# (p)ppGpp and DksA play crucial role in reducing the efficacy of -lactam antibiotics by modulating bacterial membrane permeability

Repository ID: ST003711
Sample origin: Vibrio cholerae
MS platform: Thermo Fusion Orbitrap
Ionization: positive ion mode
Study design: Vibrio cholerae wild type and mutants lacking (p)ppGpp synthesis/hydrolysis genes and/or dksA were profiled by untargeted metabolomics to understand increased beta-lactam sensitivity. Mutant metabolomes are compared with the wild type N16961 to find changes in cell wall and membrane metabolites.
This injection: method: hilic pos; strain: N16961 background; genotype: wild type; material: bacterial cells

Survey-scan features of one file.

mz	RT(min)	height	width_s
95.0605	20.47	6.5e3	28
312.7615	20.47	6.4e3	59
115.0885	20.47	6.3e3	21
199.2057	20.47	6.0e3	69
392.6580	20.50	1.4e4	59
249.1961	20.50	1.0e4	11
684.6138	20.53	7.9e3	16
358.7121	20.53	6.3e3	37
268.2383	20.56	1.5e4	16
460.6264	20.56	7.7e3	80
334.1122	20.59	1.9e4	14
442.6550	20.59	6.5e3	23
213.2074	20.59	6.3e3	52
157.1336	20.59	6.1e3	21
343.7464	20.59	6.0e3	52
254.2227	20.62	3.1e4	16
227.2118	20.62	8.9e3	18
221.1384	20.62	8.4e3	110
247.1805	20.65	1.8e4	16
360.7092	20.65	8.9e3	107
536.6036	20.65	8.6e3	62
558.5852	20.65	6.6e3	20
179.0638	20.68	7.1e3	137
436.6473	20.68	6.2e3	21
213.1962	20.70	1.9e4	18
240.2071	20.73	2.9e4	18
209.2013	20.73	8.0e3	20
136.1122	20.73	6.2e3	48
157.1700	20.76	7.8e3	16
721.3932	20.76	7.4e3	112
540.4473	20.76	6.3e3	14
374.6860	20.79	1.2e4	123
366.7251	20.82	6.1e3	16
232.1445	20.82	6.0e3	48
226.1914	20.85	5.4e4	28
86.0966	20.85	7.1e3	75
185.1649	20.88	2.4e4	39
368.2416	20.88	6.7e3	12
510.5798	20.88	6.2e3	25
212.1183	20.91	1.0e4	32
376.2596	20.91	7.3e3	12
145.1336	20.91	6.2e3	66
367.7048	20.94	6.2e3	23
631.4867	20.94	6.0e3	18
136.1050	20.94	6.0e3	28
538.1630	20.97	6.2e3	12
182.1904	21.00	1.8e4	18
206.1540	21.00	1.2e4	25
226.1591	21.00	6.4e3	55
403.6970	21.00	6.1e3	53
390.6599	21.03	1.2e4	98
155.1179	21.03	6.5e3	103
118.0652	21.03	6.5e3	52
212.1757	21.12	2.8e4	46
703.4218	21.12	6.1e3	21
190.8232	21.15	7.6e3	103
629.4895	21.15	7.6e3	124
155.1543	21.21	1.2e4	28
308.2333	21.21	6.0e3	18
246.1602	21.24	8.7e3	28
680.3977	21.24	7.2e3	73
407.6917	21.24	6.3e3	51
110.0602	21.24	6.3e3	78
185.1478	21.27	7.0e3	83
198.1601	21.30	9.3e3	73
192.1747	21.30	8.5e3	78
606.4655	21.30	8.1e3	55
140.1071	21.30	6.8e3	16
557.5542	21.30	6.8e3	59
361.9814	21.33	6.3e3	46
532.5325	21.36	7.3e3	44
192.1383	21.39	2.1e4	46
719.3960	21.39	8.1e3	96
663.4347	21.39	7.6e3	128
388.3423	21.39	7.4e3	18
283.2246	21.39	7.3e3	165
184.1808	21.42	7.5e3	92
191.1179	21.42	6.6e3	59
330.9488	21.42	6.2e3	78
659.4400	21.44	7.3e3	60
448.6873	21.44	6.3e3	21
101.1075	21.47	1.3e4	114
376.2596	21.47	6.6e3	28
627.4920	21.47	6.4e3	23
712.3454	21.47	6.3e3	62
388.7315	21.53	7.7e3	76
157.1336	21.53	6.5e3	60
976.1276	21.53	6.4e3	27
178.1227	21.59	5.1e4	64
144.1213	21.59	9.8e3	101
971.1717	21.59	6.5e3	23
409.2716	21.62	6.5e3	32
282.2792	21.65	8.4e3	121
512.5640	21.65	7.1e3	36
248.1856	21.65	6.6e3	12
264.2534	21.68	6.6e3	25
90.0551	21.71	6.5e3	55
250.7790	21.71	6.2e3	53
190.8233	21.74	8.4e3	62
438.3790	21.74	6.6e3	20
766.3094	21.74	6.3e3	46
850.5508	21.83	6.6e3	11
871.4807	21.86	7.2e3	43
184.1445	21.92	6.1e4	128
178.1339	21.92	2.0e4	25
388.3422	21.92	9.0e3	23
524.5435	21.92	6.9e3	14
436.2543	21.98	7.5e3	82
113.0598	22.01	7.1e3	53
240.8662	22.10	8.7e3	140
110.0602	22.10	6.2e3	30
920.3639	22.13	7.3e3	25
338.3418	22.13	7.0e3	25
971.1721	22.15	6.5e3	16
145.1336	22.15	6.1e3	14
128.1435	22.18	3.1e4	32
436.6340	22.18	7.2e3	21
685.2031	22.18	6.6e3	37
407.6919	22.24	6.0e3	28
766.3094	22.30	7.4e3	36
925.3187	22.30	7.4e3	60
773.8580	22.33	6.9e3	21
512.5639	22.39	8.2e3	20
388.7315	22.39	8.0e3	23
192.1747	22.42	6.5e3	20
966.2170	22.42	6.5e3	23
611.1847	22.51	6.2e3	41
934.2689	22.54	7.9e3	45
179.0638	22.54	6.9e3	21
403.6971	22.60	7.1e3	50
891.4486	22.60	6.3e3	23
964.2198	22.60	6.0e3	34
118.0686	22.66	6.5e3	18
139.1230	22.66	6.3e3	25
752.3331	22.66	6.1e3	11
75.0554	22.69	7.2e3	43
770.3038	22.72	7.3e3	18
